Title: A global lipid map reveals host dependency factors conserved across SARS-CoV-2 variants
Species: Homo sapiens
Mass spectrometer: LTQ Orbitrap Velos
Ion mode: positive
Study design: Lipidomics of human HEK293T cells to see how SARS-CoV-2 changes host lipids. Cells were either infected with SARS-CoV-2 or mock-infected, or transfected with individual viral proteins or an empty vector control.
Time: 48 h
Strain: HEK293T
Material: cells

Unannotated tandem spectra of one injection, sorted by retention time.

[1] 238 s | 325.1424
307.373 = 100
142.937 = 87
265.176 = 23
308.197 = 19
289.273 = 16
303.738 = 14
279.340 = 12
113.105 = 11
281.210 = 11
137.012 = 10
134.989 = 10
241.011 = 10
215.243 = 9
170.884 = 9

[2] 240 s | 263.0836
263.081 = 100
104.992 = 41
240.985 = 2
180.979 = 2
128.943 = 1
99.895 = 1

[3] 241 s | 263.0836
105.061 = 100
227.056 = 52
235.136 = 45
125.052 = 29
204.164 = 26
181.207 = 26
147.194 = 20
203.030 = 18
123.043 = 13
165.082 = 10
109.108 = 9
221.145 = 6
163.193 = 5

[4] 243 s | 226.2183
209.225 = 100
108.046 = 60
190.213 = 60
155.122 = 41
199.007 = 34
193.141 = 28
180.128 = 28
208.196 = 23
169.141 = 17
122.119 = 16
194.213 = 14
95.086 = 10
170.177 = 9
173.189 = 7

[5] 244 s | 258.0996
258.097 = 100
105.924 = 1
219.879 = 1
151.061 = 1

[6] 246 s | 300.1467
283.265 = 100
256.081 = 30
281.314 = 28
225.035 = 25
259.041 = 18
262.160 = 15
123.123 = 13
197.060 = 10
215.095 = 9
167.059 = 8
137.093 = 8
273.801 = 6

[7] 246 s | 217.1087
173.145 = 100
199.073 = 63
155.143 = 59
157.962 = 9
161.197 = 7
143.063 = 7
156.096 = 3
149.060 = 3

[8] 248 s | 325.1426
142.939 = 100
325.142 = 83
305.283 = 2

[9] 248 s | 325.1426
307.244 = 100
142.986 = 98
251.198 = 14
236.970 = 13
127.114 = 12
290.274 = 11
227.085 = 10
161.125 = 10
154.192 = 8
137.168 = 8
265.087 = 7
212.124 = 7
293.038 = 5
207.983 = 5

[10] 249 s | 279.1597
220.973 = 100
149.024 = 93
279.158 = 64
93.872 = 36

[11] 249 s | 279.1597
205.103 = 100
148.995 = 60
261.246 = 23
219.210 = 12
151.164 = 11
181.113 = 10
109.068 = 10
260.246 = 6
215.272 = 5
210.993 = 5
195.178 = 5
159.058 = 5
166.963 = 5
139.066 = 4

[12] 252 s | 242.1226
225.153 = 100
205.239 = 57
215.109 = 41
157.102 = 37
200.833 = 32
227.164 = 26
196.160 = 24
80.988 = 18
122.152 = 16
86.115 = 15
130.028 = 11
199.972 = 8
142.133 = 7
188.206 = 4

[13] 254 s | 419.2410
275.050 = 100
127.125 = 85
401.170 = 69
378.163 = 55
361.289 = 38
293.222 = 35
85.086 = 27
284.994 = 27
149.188 = 26
375.178 = 19
402.330 = 18
307.366 = 14
337.292 = 11
265.259 = 11

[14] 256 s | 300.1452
300.145 = 100
143.029 = 1
275.934 = 1
270.109 = 1
269.931 = 1
236.184 = 1
229.804 = 1
218.869 = 1

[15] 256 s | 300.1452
239.253 = 100
282.309 = 75
281.237 = 70
240.207 = 42
265.256 = 38
156.180 = 32
123.160 = 30
237.189 = 25
151.128 = 21
214.106 = 21
259.125 = 20
129.096 = 19
171.144 = 17
241.181 = 14

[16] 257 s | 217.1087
173.174 = 100
155.164 = 79
199.054 = 77
129.116 = 24
111.129 = 13
158.095 = 9
119.014 = 6
143.115 = 5

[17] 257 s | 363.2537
247.222 = 100
149.063 = 38
265.183 = 30
280.959 = 25
345.275 = 21
303.148 = 15
305.211 = 12
317.268 = 12
248.915 = 11
215.105 = 10
253.120 = 7
204.968 = 7
167.084 = 7
195.118 = 6

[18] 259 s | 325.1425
325.142 = 100
142.939 = 98
255.049 = 2
193.029 = 2
303.062 = 2
193.239 = 2
242.882 = 2
290.092 = 2
133.072 = 2
142.919 = 2

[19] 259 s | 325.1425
143.020 = 100
307.341 = 81
181.977 = 33
266.065 = 18
169.208 = 17
308.379 = 16
261.288 = 13
81.065 = 12
211.822 = 12
210.268 = 12
320.136 = 10
239.191 = 9
135.095 = 8
123.080 = 8

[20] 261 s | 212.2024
86.113 = 100
180.227 = 32
139.184 = 26
136.052 = 24
153.124 = 24
110.097 = 22
138.106 = 14
169.197 = 13
150.164 = 11
136.941 = 8

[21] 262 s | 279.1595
229.924 = 100
238.195 = 61
103.933 = 56
159.967 = 53
103.072 = 52
104.993 = 51
157.900 = 51
250.930 = 51
212.040 = 49
244.062 = 46

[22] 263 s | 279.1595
205.038 = 100
261.215 = 93
149.097 = 47
219.100 = 27
251.167 = 26
262.169 = 24
195.247 = 18
161.139 = 17
242.980 = 14
223.189 = 13
125.034 = 12
151.038 = 10
139.185 = 10
216.215 = 10

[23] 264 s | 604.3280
135.081 = 100
209.118 = 38
493.254 = 17
419.221 = 15
251.256 = 9
197.187 = 5
316.916 = 5
345.337 = 5
371.180 = 5
138.877 = 5
225.848 = 5
207.020 = 5
268.874 = 5
136.089 = 4

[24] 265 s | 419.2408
401.388 = 100
402.197 = 94
127.151 = 84
275.178 = 79
149.079 = 77
271.104 = 46
378.310 = 41
336.932 = 34
293.270 = 30
237.031 = 25
339.243 = 24
229.741 = 24
377.451 = 22
351.431 = 21

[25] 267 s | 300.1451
239.274 = 100
282.276 = 21
283.233 = 16
240.750 = 7
281.213 = 6
114.051 = 4
272.333 = 3
264.156 = 3
207.077 = 3
199.035 = 2

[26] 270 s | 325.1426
307.152 = 100
142.965 = 82
265.277 = 42
279.346 = 20
237.102 = 10
215.271 = 10
290.205 = 9
283.805 = 8
139.086 = 7
289.253 = 7
281.052 = 7
153.163 = 6
264.138 = 6
195.172 = 5

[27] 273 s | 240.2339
86.117 = 100
181.150 = 73
150.121 = 44
180.125 = 36
178.093 = 27
168.054 = 11
152.114 = 10
166.185 = 9
206.256 = 5
199.117 = 3

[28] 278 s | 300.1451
238.279 = 100
282.158 = 72
283.246 = 53
259.129 = 21
116.108 = 12
256.109 = 9
258.231 = 7
142.995 = 7
242.091 = 5
111.069 = 5
139.076 = 4
241.127 = 4
240.162 = 3
207.065 = 3

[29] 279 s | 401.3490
383.442 = 100
218.982 = 94
343.420 = 92
301.377 = 31
392.761 = 20
345.314 = 19
384.467 = 16
335.233 = 15
373.220 = 13
316.840 = 12
319.020 = 11
159.153 = 10
369.313 = 10
344.055 = 9

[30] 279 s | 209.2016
149.052 = 100
191.174 = 94
165.088 = 69
167.167 = 69
121.055 = 45
133.112 = 39
89.111 = 28
153.159 = 25
168.067 = 23
109.844 = 22
103.029 = 14

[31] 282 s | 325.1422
142.939 = 100
325.142 = 90
264.233 = 33
191.212 = 3
298.906 = 3
152.196 = 3
104.951 = 3
275.853 = 3
275.877 = 3

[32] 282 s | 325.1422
264.231 = 100
142.997 = 47
307.242 = 28
279.086 = 18
195.032 = 7
282.259 = 6
289.311 = 5
265.212 = 4
269.162 = 4
280.285 = 4
261.218 = 4
192.098 = 2
266.192 = 2

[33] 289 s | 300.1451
282.242 = 100
238.235 = 35
283.227 = 34
166.072 = 10
237.087 = 7
211.934 = 6
88.041 = 6
259.011 = 6
226.255 = 5
168.091 = 5
199.190 = 4
230.234 = 4
256.225 = 4
225.190 = 4

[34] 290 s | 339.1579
142.939 = 100
339.158 = 87
256.967 = 4
274.977 = 3
275.013 = 2
180.978 = 2

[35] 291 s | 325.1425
142.939 = 100
325.142 = 96
264.233 = 35
223.075 = 5
233.059 = 5
251.107 = 4
251.071 = 3
199.998 = 2
181.893 = 2
284.321 = 2

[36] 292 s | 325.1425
264.319 = 100
279.151 = 83
142.998 = 24
263.264 = 12
297.365 = 8
307.261 = 8
278.349 = 7
308.306 = 7
306.152 = 5
269.244 = 5
267.110 = 5
251.202 = 4
265.035 = 4
233.178 = 4

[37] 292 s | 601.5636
584.557 = 100
583.895 = 87
434.433 = 57
519.153 = 55
543.218 = 53
517.146 = 52
585.282 = 31
596.600 = 27
542.106 = 23
504.212 = 21
417.813 = 20
402.286 = 20
540.032 = 19
541.270 = 19

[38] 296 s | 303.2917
242.239 = 100
303.290 = 44
241.236 = 34
240.234 = 14
220.971 = 11

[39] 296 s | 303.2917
242.256 = 100
241.258 = 98
240.240 = 24

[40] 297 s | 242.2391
224.267 = 100
225.232 = 91
184.124 = 35
140.135 = 33
201.062 = 23
198.006 = 19
207.208 = 18
183.078 = 14
196.208 = 13
135.148 = 12
199.918 = 9
142.182 = 8
124.156 = 7
84.111 = 6

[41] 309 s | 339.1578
321.325 = 100
142.892 = 80
303.305 = 53
322.369 = 44
304.361 = 28
265.188 = 26
279.278 = 20
213.182 = 14
293.291 = 14
281.059 = 10
236.222 = 10
227.029 = 10
121.116 = 10
223.152 = 9

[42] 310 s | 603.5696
465.429 = 100
265.214 = 32
385.052 = 28
557.570 = 25
545.268 = 22
442.727 = 21
586.467 = 16
543.373 = 14
518.088 = 14
360.893 = 13
357.144 = 12
529.357 = 12
542.409 = 10
562.097 = 9

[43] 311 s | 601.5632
584.410 = 100
301.334 = 94
583.250 = 68
541.367 = 54
416.366 = 39
483.284 = 39
561.862 = 34
525.329 = 33
540.025 = 32
569.302 = 30
543.186 = 27
469.314 = 27
557.065 = 27
341.921 = 24

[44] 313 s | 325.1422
142.900 = 100
264.301 = 46
307.224 = 33
265.217 = 10
293.258 = 10
261.314 = 10
123.108 = 6
306.228 = 5
247.166 = 5
239.189 = 5
289.311 = 4
241.259 = 4
127.111 = 4
249.227 = 4

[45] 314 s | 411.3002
117.022 = 100
393.335 = 16
353.202 = 16
351.268 = 11
371.241 = 11
394.197 = 10
326.100 = 8
369.317 = 7
164.891 = 7
329.103 = 7
267.207 = 6
195.167 = 5
319.329 = 5
308.261 = 4

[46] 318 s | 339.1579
142.922 = 100
321.290 = 53
303.362 = 28
265.251 = 16
302.377 = 13
304.304 = 11
240.290 = 8
298.168 = 7
209.149 = 6
278.323 = 5
251.307 = 5
285.244 = 4
239.152 = 4
177.207 = 4

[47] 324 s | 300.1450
240.291 = 100
283.246 = 52
238.298 = 27
241.268 = 20
97.093 = 13
186.177 = 12
273.281 = 8
75.056 = 7
199.238 = 7
259.041 = 7
265.109 = 5
69.098 = 3
101.090 = 3
258.186 = 2

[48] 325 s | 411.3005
117.148 = 100
353.286 = 23
329.081 = 10
393.485 = 9
351.432 = 9
318.760 = 7
369.202 = 7
394.459 = 7
199.102 = 5
327.150 = 4
402.262 = 3
295.229 = 3
367.304 = 3
165.071 = 3

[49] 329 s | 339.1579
142.851 = 100
321.278 = 44
303.290 = 41
322.368 = 24
269.199 = 6
298.111 = 5
247.252 = 5
181.186 = 5
320.399 = 5
199.211 = 4
253.100 = 4
170.146 = 4
108.953 = 3
264.049 = 3

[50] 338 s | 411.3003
117.089 = 100
353.305 = 38
329.137 = 16
393.483 = 10
235.285 = 7
271.935 = 6
164.995 = 6
370.238 = 6
238.976 = 5
367.161 = 5
369.428 = 4
321.365 = 3
394.970 = 3
389.456 = 2

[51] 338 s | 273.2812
242.287 = 100
241.275 = 67
256.298 = 35
240.287 = 7

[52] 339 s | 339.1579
142.877 = 100
321.330 = 31
303.353 = 7
170.089 = 5
320.316 = 5
134.157 = 4
177.197 = 4
193.236 = 4
212.224 = 4
139.035 = 4
213.178 = 4
253.170 = 3
302.304 = 3
226.281 = 3

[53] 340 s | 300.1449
300.145 = 100
240.232 = 1
99.091 = 1
215.749 = 1
110.936 = 1
153.076 = 1
235.258 = 1

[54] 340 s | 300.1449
271.259 = 100
283.235 = 53
282.276 = 41
214.871 = 23
242.201 = 19
281.279 = 16
89.039 = 7
238.233 = 7
225.249 = 6
169.123 = 6
226.271 = 6
254.317 = 5
239.295 = 5
273.342 = 5

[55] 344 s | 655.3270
339.153 = 100
459.082 = 31
340.161 = 11
271.286 = 4
460.209 = 3
517.383 = 2

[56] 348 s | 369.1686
327.205 = 100
309.259 = 79
289.243 = 77
341.296 = 55
351.294 = 50
268.180 = 32
142.913 = 29
137.016 = 28
240.293 = 23
263.087 = 21
135.154 = 18
198.017 = 18
296.300 = 17
313.176 = 16

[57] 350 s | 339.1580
142.964 = 100
321.303 = 41
303.378 = 18
205.163 = 6
304.330 = 6
297.153 = 5
265.303 = 4
179.068 = 4
261.310 = 4
81.114 = 3
95.105 = 3
123.159 = 3
159.130 = 3
254.293 = 3

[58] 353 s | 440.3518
423.360 = 100
146.185 = 47
399.253 = 44
422.137 = 12
380.109 = 10
417.304 = 9
355.149 = 9
421.233 = 8
404.314 = 7
398.277 = 6
372.204 = 6
339.328 = 6
185.109 = 6
225.117 = 5

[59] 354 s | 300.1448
99.077 = 100
272.326 = 38
283.318 = 16
281.310 = 16
282.327 = 10
100.096 = 10
258.840 = 6
240.304 = 5
241.183 = 3
199.012 = 3
228.077 = 2
216.239 = 2

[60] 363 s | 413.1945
353.265 = 100
395.354 = 44
355.237 = 28
396.253 = 28
372.211 = 28
202.968 = 23
345.096 = 17
314.244 = 16
301.245 = 12
341.225 = 10
376.144 = 10
331.229 = 9
310.313 = 9
337.261 = 9

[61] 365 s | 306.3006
289.266 = 100
288.306 = 72
279.072 = 48
265.094 = 22
264.218 = 16
251.258 = 15
190.104 = 15
119.130 = 13
196.222 = 13
246.167 = 13
132.991 = 12
156.169 = 8
158.998 = 7
250.248 = 5

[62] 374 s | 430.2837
218.870 = 100
412.322 = 94
372.409 = 62
389.200 = 53
413.334 = 47
240.204 = 34
338.305 = 31
342.038 = 28
220.068 = 24
318.992 = 24
295.248 = 24
387.373 = 23
353.244 = 20
368.332 = 19

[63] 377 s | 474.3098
414.068 = 100
457.432 = 68
456.475 = 47
415.319 = 45
393.222 = 27
354.197 = 22
187.038 = 16
416.685 = 15
221.165 = 15
436.524 = 14
421.392 = 14
394.474 = 14
390.203 = 14
252.174 = 11

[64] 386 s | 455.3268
397.203 = 100
117.132 = 30
395.836 = 12
446.907 = 11
437.375 = 6
438.405 = 5
394.898 = 4
225.069 = 3
315.307 = 3

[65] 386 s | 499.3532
361.215 = 100
441.327 = 54
359.362 = 5
482.459 = 4
438.918 = 3
439.660 = 2
491.034 = 2

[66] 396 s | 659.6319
642.602 = 100
449.280 = 83
641.321 = 82
450.408 = 67
460.315 = 61
628.178 = 60
265.039 = 59
581.394 = 50
637.466 = 49
616.737 = 47
490.830 = 36
618.521 = 36
566.636 = 32
579.003 = 32

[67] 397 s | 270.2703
138.132 = 100
194.186 = 95
86.119 = 79
133.149 = 74
82.105 = 51
152.175 = 45
70.072 = 42
213.267 = 35
123.144 = 9
163.205 = 7
67.016 = 7

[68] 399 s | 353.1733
353.174 = 100
142.939 = 37
292.253 = 11
291.251 = 5
238.071 = 2
183.056 = 2
308.742 = 2
203.161 = 2
344.751 = 1
95.115 = 1
98.901 = 1

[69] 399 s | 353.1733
291.240 = 100
292.239 = 49
142.995 = 7
336.248 = 4
277.272 = 3
334.864 = 3
223.254 = 3
281.299 = 2
221.183 = 2
297.056 = 2

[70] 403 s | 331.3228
270.270 = 100
269.267 = 28
268.264 = 11

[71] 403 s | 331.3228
269.296 = 100
270.260 = 24
268.318 = 13

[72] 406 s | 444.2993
427.438 = 100
364.380 = 36
356.426 = 15
391.279 = 12
385.302 = 10
408.328 = 8
435.033 = 8
302.243 = 7
314.971 = 6
382.225 = 6
293.256 = 5
398.468 = 5
339.162 = 5
258.171 = 5

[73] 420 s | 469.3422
339.171 = 100
313.189 = 69
122.098 = 39
126.002 = 38
449.287 = 38
92.985 = 37
320.870 = 36
367.838 = 36
297.369 = 35
117.114 = 34
133.085 = 33
125.995 = 32
126.159 = 31

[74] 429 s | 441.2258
315.201 = 100
432.184 = 90
432.929 = 13
133.041 = 7
291.250 = 7
335.289 = 5
209.157 = 5
327.029 = 5
424.398 = 4
313.899 = 4
422.517 = 4
353.323 = 2

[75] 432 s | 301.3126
269.324 = 100
270.293 = 44
283.315 = 27
284.346 = 14
240.224 = 4

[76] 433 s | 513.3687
375.319 = 100
455.142 = 95
374.673 = 26
495.441 = 11
496.423 = 5
453.736 = 4
452.786 = 3
372.833 = 2

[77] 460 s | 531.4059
184.073 = 100
185.077 = 36
186.078 = 24
104.107 = 4
531.406 = 3

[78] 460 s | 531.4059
184.060 = 100
512.460 = 68
513.457 = 53
185.053 = 37
186.078 = 18
511.422 = 3
125.047 = 2

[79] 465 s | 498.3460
480.358 = 100
184.025 = 30
479.443 = 18
185.058 = 13
104.043 = 8
186.047 = 6
478.366 = 4
105.137 = 3

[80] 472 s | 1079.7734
492.308 = 100
104.107 = 67
551.381 = 48
146.982 = 3

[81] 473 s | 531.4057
184.074 = 100
104.107 = 44
185.077 = 29
105.110 = 11
512.392 = 10
531.407 = 10
186.078 = 7
513.395 = 3

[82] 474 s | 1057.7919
529.400 = 100
184.074 = 81
104.107 = 59
511.389 = 14
258.110 = 3
346.334 = 2

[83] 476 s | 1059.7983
184.073 = 100
104.107 = 84
530.403 = 62
531.406 = 45
529.399 = 42
185.077 = 18
105.110 = 14
512.391 = 11
511.388 = 8
186.078 = 6
513.395 = 6
492.307 = 5
258.111 = 3

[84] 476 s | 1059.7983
530.473 = 100
529.487 = 78
531.460 = 53
633.570 = 26
512.478 = 17
634.569 = 16
632.568 = 15
511.461 = 13
513.436 = 9
544.516 = 7
551.523 = 7
528.670 = 4
543.481 = 3
545.513 = 3

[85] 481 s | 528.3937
510.450 = 100
184.058 = 35
511.443 = 16
509.563 = 5

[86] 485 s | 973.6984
487.319 = 100
469.331 = 20
346.364 = 18
488.091 = 6
912.725 = 5
426.330 = 3

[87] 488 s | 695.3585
184.094 = 100
677.659 = 82
678.592 = 63
613.460 = 58
635.514 = 54
548.528 = 47
506.387 = 41
659.469 = 31
531.253 = 29
437.303 = 29
661.425 = 29
662.577 = 27
676.584 = 27
563.602 = 25

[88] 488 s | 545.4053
346.334 = 100
273.979 = 24
486.268 = 14
545.407 = 10
486.160 = 7
484.216 = 7
335.937 = 6
268.205 = 6
324.976 = 6
174.949 = 6
477.575 = 6
476.419 = 5
438.477 = 5
315.338 = 5

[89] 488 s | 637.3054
581.243 = 100
525.181 = 34
393.086 = 16
637.309 = 15
337.024 = 6
184.073 = 3
469.117 = 3
259.170 = 2

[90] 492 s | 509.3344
466.369 = 100
448.351 = 87
491.392 = 14
465.473 = 4
449.015 = 4
447.345 = 2

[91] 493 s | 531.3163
531.318 = 100
470.264 = 99
184.074 = 38
167.980 = 28
104.107 = 19
185.077 = 12
105.110 = 6
488.274 = 5
186.078 = 5
512.392 = 3
185.989 = 3
513.397 = 3
469.257 = 2
